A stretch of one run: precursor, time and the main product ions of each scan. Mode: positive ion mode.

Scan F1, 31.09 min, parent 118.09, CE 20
MAJOR, above 40% of base peak: 72.08

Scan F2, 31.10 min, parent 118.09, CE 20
MAJOR, above 40% of base peak: 72.08

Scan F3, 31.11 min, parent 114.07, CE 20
MAJOR, above 40% of base peak: 70.07; 114.07

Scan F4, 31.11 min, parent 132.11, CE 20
MAJOR, above 40% of base peak: 86.10

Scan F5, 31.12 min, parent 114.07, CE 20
MAJOR, above 40% of base peak: 70.07; 114.07

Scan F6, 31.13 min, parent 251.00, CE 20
MAJOR, above 40% of base peak: 223.98; 241.99; 196.97; 250.99

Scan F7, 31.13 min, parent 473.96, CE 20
MAJOR, above 40% of base peak: 473.97; 464.97

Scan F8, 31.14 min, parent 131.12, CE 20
MAJOR, above 40% of base peak: 86.10

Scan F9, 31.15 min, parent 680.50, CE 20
MAJOR, above 40% of base peak: 663.46
MODERATE, 10-40%: 664.47; 607.40; 608.41

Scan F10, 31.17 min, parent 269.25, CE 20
MAJOR, above 40% of base peak: 250.99; 223.98; 241.99
MODERATE, 10-40%: 251.99

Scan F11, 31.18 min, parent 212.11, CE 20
MAJOR, above 40% of base peak: 212.10; 89.06

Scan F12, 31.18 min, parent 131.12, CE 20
MAJOR, above 40% of base peak: 86.10

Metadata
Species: Homo sapiens
MS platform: Bruker Impact II QqTOF
Method: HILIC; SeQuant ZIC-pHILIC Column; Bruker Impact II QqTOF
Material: serum
Clinical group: compensated NAFLD-related cirrhosis
Sample: chromatography: HILIC; SeQuant ZIC-pHILIC Column
Project: Cirrhosis-related metabolomics study
